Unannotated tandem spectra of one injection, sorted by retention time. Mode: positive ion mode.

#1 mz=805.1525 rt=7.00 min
High, above 30% of base peak:
120.0789,129.1001,136.0737,159.0890
Mid, 10-30%:
110.0693,130.0624,132.0785,169.1307,201.1192,213.0840

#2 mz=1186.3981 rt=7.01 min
High, above 30% of base peak:
120.0789,229.0801,244.0899,246.1045,357.1350,357.1709,470.2165
Mid, 10-30%:
136.0728,226.0802,228.1320

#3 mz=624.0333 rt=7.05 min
High, above 30% of base peak:
622.0299
Mid, 10-30%:
540.0054
Low, below 10%:
393.9697,477.9883,558.0153

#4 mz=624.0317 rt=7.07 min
High, above 30% of base peak:
622.0298
Mid, 10-30%:
540.0051
Low, below 10%:
393.9702,475.9927,477.9887,558.0151

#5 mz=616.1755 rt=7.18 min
High, above 30% of base peak:
557.1620,616.1750
Mid, 10-30%:
558.1661
Low, below 10%:
498.1472,499.1520,555.1642,556.1687,559.1664,614.1792

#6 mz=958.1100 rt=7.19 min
High, above 30% of base peak:
120.0798,129.1019,136.0753,159.0919,201.1227,211.1442
Mid, 10-30%:
183.1463,226.1162,229.1145,616.1766

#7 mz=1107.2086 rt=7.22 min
High, above 30% of base peak:
110.0697,120.0821,129.1011,136.0755,159.0910,616.1775
Mid, 10-30%:
102.0528,183.1480,229.1340,617.1815

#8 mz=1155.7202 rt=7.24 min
High, above 30% of base peak:
120.0800,129.1012,136.0743,204.1345,393.0872,616.1757,794.4028,907.4868,1020.5752,1091.6008

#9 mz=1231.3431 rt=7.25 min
High, above 30% of base peak:
120.0798,136.0750,571.1757,615.1658,616.1723,1231.3422
Mid, 10-30%:
129.1012,138.0522,572.1777,617.1729

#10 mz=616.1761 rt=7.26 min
High, above 30% of base peak:
557.1633,616.1766
Mid, 10-30%:
558.1662
Low, below 10%:
498.1479,555.1670,559.1678,614.1805

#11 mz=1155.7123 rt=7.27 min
High, above 30% of base peak:
120.0800,129.1020,136.0759,204.1337,235.0207,244.0909,315.1287,616.1741,794.4011,1020.5719

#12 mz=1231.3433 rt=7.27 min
High, above 30% of base peak:
615.1674,616.1721,1231.3418
Mid, 10-30%:
120.0800,498.1481,571.1772,617.1763
Low, below 10%:
129.1022,152.0536,572.1804

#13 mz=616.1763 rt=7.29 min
High, above 30% of base peak:
557.1630,616.1760
Mid, 10-30%:
558.1653
Low, below 10%:
498.1492,555.1686,559.1683,614.1797

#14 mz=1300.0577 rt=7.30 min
High, above 30% of base peak:
129.1008,136.0743,204.1327,235.0197,522.1293,616.1725,617.1797,794.4061,795.4031,907.4857

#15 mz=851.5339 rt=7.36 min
High, above 30% of base peak:
110.0701,120.0797,129.1023,136.0745,183.1474,211.1440,284.1978,326.1714,616.1739
Mid, 10-30%:
433.1598

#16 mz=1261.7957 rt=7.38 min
High, above 30% of base peak:
204.1339,314.1163,326.1705,454.2289,631.3376,741.3220,794.4014,907.4891,1020.5698,1091.6061

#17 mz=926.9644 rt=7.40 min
High, above 30% of base peak:
120.0794,129.1019,136.0751,183.1492,200.1021,244.0931,271.1396,342.1761,358.1705,441.2336

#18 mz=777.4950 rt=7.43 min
High, above 30% of base peak:
110.0703,120.0800,129.1016,136.0744,157.1323,159.0912,299.1379,313.1526
Mid, 10-30%:
171.1105,226.1165

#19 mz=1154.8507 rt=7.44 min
High, above 30% of base peak:
120.0814,129.1019,136.0751,159.0903,183.1511,213.0877,226.1185,616.1735,617.1675
Mid, 10-30%:
638.3577

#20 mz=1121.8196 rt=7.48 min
High, above 30% of base peak:
120.0799,129.1010,136.0752,183.1493,204.1332,242.1476,244.0922,315.1276,326.1709,794.3994

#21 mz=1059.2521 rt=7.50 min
High, above 30% of base peak:
120.0790,129.1021,136.0748
Mid, 10-30%:
171.1508,215.1362,226.1165,240.1351,342.1766,385.1674,734.4077

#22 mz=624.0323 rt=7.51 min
High, above 30% of base peak:
622.0293
Mid, 10-30%:
540.0049
Low, below 10%:
393.9696,475.9928,477.9884,558.0156

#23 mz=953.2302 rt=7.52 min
High, above 30% of base peak:
102.0564,110.0707,120.0800,129.1005,136.0750,159.0913,185.0926,215.1367
Mid, 10-30%:
216.0955,237.1264

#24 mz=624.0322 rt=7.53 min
High, above 30% of base peak:
622.0294
Mid, 10-30%:
540.0046
Low, below 10%:
331.9529,393.9690,455.9867,475.9919,477.9884,558.0151

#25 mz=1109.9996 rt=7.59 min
High, above 30% of base peak:
101.0699,120.0788,129.1021,136.0758,159.0887,187.0703,200.1013,240.1333,257.1232,651.9999

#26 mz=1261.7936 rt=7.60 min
High, above 30% of base peak:
120.0799,129.1022,136.0743,183.1498,204.1332,326.1724,741.3243,794.3970,907.4842,1020.5682

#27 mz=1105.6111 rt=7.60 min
High, above 30% of base peak:
110.0708,120.0793,129.1013,136.0759,159.0891,226.1175,240.1334,260.1411,288.1306,553.2949

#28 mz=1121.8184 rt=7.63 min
High, above 30% of base peak:
120.0804,129.1023,136.0743,138.0566,204.1343,211.1407,244.0919,313.1852,326.1721,794.3981

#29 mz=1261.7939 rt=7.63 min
High, above 30% of base peak:
120.0794,129.1010,136.0746,284.1229,315.1308,326.1709,454.2298,631.3398,794.4051,1020.5684

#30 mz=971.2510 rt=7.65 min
High, above 30% of base peak:
120.0807,129.1025,136.0764,169.0953,183.0767,200.1030,226.1175,271.1360,328.1601,399.1958

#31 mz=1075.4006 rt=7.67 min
High, above 30% of base peak:
120.0801,129.1013,136.0756,200.1032,328.1590,652.3294,738.0428,785.3990,977.9869,1013.0178

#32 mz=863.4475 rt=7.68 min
High, above 30% of base peak:
120.0797,129.1013,136.0750,245.0757
Mid, 10-30%:
110.0704,130.0506,159.0909,200.1027,240.1370,270.1061

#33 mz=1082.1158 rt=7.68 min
High, above 30% of base peak:
120.0795,129.1008,136.0729,171.1110,259.1071
Mid, 10-30%:
197.1299,240.1353,244.0911,261.1541,487.3158

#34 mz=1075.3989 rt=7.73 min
High, above 30% of base peak:
110.0701,129.0652,129.1025,136.0734,138.0526,168.0675,200.1041,213.0879,257.1249,652.3283

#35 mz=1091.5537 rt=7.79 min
High, above 30% of base peak:
120.0806,129.1012,138.0545,168.0663,200.1024,216.0968,257.1230,274.0913,358.1701,366.1391

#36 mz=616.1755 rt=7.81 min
High, above 30% of base peak:
557.1598,616.1745
Mid, 10-30%:
558.1664,614.1779
Low, below 10%:
498.1508,544.1352,555.1629,556.1652,559.1653,599.5383

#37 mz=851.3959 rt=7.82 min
High, above 30% of base peak:
437.1920
Mid, 10-30%:
120.0792,129.1018,438.1960
Low, below 10%:
110.0710,136.0755,159.0915,197.1283,201.1215,439.1987

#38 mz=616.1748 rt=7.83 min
High, above 30% of base peak:
557.1617,616.1736
Mid, 10-30%:
558.1657,614.1821
Low, below 10%:
120.0773,255.2092,498.1501,555.1658,557.2395,559.1720

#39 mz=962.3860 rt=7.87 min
High, above 30% of base peak:
110.0701,120.0799,129.1013,130.1072,136.0742,138.0543,159.0893,199.1104,204.0862,228.1368

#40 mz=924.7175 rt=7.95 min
High, above 30% of base peak:
104.0508,110.0696,120.0807,129.1024,130.0619,136.0750,141.0991,159.0926,213.0862,217.0817

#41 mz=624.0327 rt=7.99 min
High, above 30% of base peak:
622.0289
Mid, 10-30%:
540.0048
Low, below 10%:
393.9686,477.9877,558.0146

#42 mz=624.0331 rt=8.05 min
High, above 30% of base peak:
622.0291
Mid, 10-30%:
540.0045
Low, below 10%:
393.9684,475.9922,477.9873,558.0154

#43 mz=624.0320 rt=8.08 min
High, above 30% of base peak:
622.0289
Mid, 10-30%:
540.0042
Low, below 10%:
393.9693,475.9918,477.9875,558.0132

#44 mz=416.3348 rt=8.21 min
High, above 30% of base peak:
133.0664,339.2516,416.3360
Mid, 10-30%:
108.0398,119.0885,144.1032,145.0483,184.0707,237.2155,340.2578

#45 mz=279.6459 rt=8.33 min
High, above 30% of base peak:
124.9985,136.9278,162.9477,184.0742,198.9661,216.9797,240.1018
Mid, 10-30%:
118.9202,139.0297,180.9548

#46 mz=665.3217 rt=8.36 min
High, above 30% of base peak:
122.0267,231.0409,298.0465,308.2560,358.2423,590.2864,622.0277,623.0266
Mid, 10-30%:
177.0317,359.2386

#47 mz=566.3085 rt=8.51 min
High, above 30% of base peak:
184.0687,507.2366
Mid, 10-30%:
104.1047,146.9769,508.2408
Low, below 10%:
185.0714,383.2473,509.2416,550.3143,566.3078

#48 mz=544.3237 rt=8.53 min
High, above 30% of base peak:
184.0677
Mid, 10-30%:
104.1036,544.3228
Low, below 10%:
124.9955,185.0700,483.2312,526.3127

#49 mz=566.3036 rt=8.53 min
High, above 30% of base peak:
184.0673,507.2310
Mid, 10-30%:
104.1033,146.9768,508.2335
Low, below 10%:
124.9955,258.1017,550.3080,566.3019

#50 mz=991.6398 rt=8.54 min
High, above 30% of base peak:
184.0676,496.3235
Mid, 10-30%:
497.3268,991.6366
Low, below 10%:
104.1037,185.0712

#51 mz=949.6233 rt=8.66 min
High, above 30% of base peak:
496.3394
Mid, 10-30%:
184.0730,497.3419
Low, below 10%:
104.1065,478.3282,498.3428

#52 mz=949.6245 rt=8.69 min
High, above 30% of base peak:
496.3407,497.3436
Mid, 10-30%:
104.1066,184.0735
Low, below 10%:
478.3271,498.3448

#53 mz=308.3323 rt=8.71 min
High, above 30% of base peak:
104.1073,184.0723
Mid, 10-30%:
112.9913,136.9315,162.9455,180.9582,192.9586,199.9362,210.9684,256.0229

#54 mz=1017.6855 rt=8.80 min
High, above 30% of base peak:
184.0726,496.3368,522.3554
Mid, 10-30%:
104.1063,120.0819,459.2454,497.3412,518.3226,519.3242,1017.6858

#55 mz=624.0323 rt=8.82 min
High, above 30% of base peak:
622.0289
Mid, 10-30%:
540.0043
Low, below 10%:
393.9691,477.9884,558.0140

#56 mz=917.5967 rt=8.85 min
High, above 30% of base peak:
339.2885,438.2973,480.3081
Mid, 10-30%:
284.2943,308.2932,340.2929,420.2860,439.2993,462.2974,481.3103

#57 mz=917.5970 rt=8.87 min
High, above 30% of base peak:
339.2886,438.2962,462.2946,480.3076
Mid, 10-30%:
136.0751,266.2832,284.2953,340.2913,439.2940,481.3093

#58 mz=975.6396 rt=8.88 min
High, above 30% of base peak:
184.0726,496.3380,497.3418,522.3517
Mid, 10-30%:
104.1050,120.0785,523.3576
Low, below 10%:
129.1014,339.2881,544.3347

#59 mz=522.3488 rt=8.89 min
High, above 30% of base peak:
184.0713
Mid, 10-30%:
104.1054,522.3472
Low, below 10%:
124.9977,185.0734,339.2833,504.3360

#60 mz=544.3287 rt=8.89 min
High, above 30% of base peak:
485.2554,486.2576
Mid, 10-30%:
104.1049,146.9785,184.0699,339.2829,544.3271
Low, below 10%:
340.2874,441.2313,487.2601

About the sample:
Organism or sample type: Homo sapiens
MS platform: maXis
This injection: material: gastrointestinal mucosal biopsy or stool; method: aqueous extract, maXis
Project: Human dataset
Tags: Human, Gastrointestinal tract
